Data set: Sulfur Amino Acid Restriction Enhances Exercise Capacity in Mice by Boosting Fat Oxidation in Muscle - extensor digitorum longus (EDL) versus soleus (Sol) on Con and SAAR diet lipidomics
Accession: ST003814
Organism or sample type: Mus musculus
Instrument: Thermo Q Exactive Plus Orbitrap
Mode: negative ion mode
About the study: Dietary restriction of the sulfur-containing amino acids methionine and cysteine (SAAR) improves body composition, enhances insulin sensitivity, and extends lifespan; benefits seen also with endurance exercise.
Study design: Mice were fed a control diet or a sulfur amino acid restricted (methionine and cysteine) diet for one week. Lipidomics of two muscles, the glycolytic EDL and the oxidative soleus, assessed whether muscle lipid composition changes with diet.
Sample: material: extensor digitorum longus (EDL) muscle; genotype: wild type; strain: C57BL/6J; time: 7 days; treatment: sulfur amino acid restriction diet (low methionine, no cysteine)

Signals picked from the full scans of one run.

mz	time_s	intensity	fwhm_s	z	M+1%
751.610	1007	1.4e5	13	-	-
982.718	1007	1.4e5	10	-	-
878.673	1007	1.3e5	7	-	-
720.374	1007	1.2e5	6	-	-
742.984	1007	1.2e5	13	-	-
595.578	1008	6.2e5	10	1	45
477.266	1008	5.8e5	20	1	33
826.634	1008	3.0e5	13	1	57
731.729	1008	2.2e5	11	1	62
742.662	1008	2.0e5	20	-	-
668.622	1008	2.0e5	8	-	-
840.690	1008	1.7e5	11	-	-
775.754	1008	1.3e5	27	-	-
537.489	1010	5.1e5	10	1	39
712.647	1010	4.9e5	15	1	32
915.694	1010	1.5e5	21	-	-
815.337	1010	1.5e5	230	-	-
611.526	1011	6.5e5	11	1	46
638.610	1011	6.1e5	10	-	-
961.735	1011	2.7e5	22	1	51
579.536	1011	1.9e5	15	-	-
778.633	1011	1.2e5	6	-	-
726.564	1011	1.1e5	49	-	-
706.572	1013	8.3e5	7	-	-
848.676	1013	4.5e5	7	1	52
928.701	1013	4.4e5	24	1	61
893.665	1013	2.4e5	8	1	66
780.580	1014	4.4e5	11	1	73
765.624	1014	3.8e5	10	1	53
876.842	1014	2.3e5	7	1	48
734.593	1014	1.7e5	7	-	-
592.567	1014	1.7e5	14	-	-
760.308	1014	1.7e5	43	1	52
847.812	1014	1.6e5	39	1	63
601.519	1014	1.2e5	6	-	-
946.788	1014	1.2e5	13	-	-
699.560	1015	3.0e5	10	1	47
702.536	1015	1.6e5	11	-	-
777.623	1015	1.3e5	42	-	-
884.720	1017	4.3e5	10	1	58
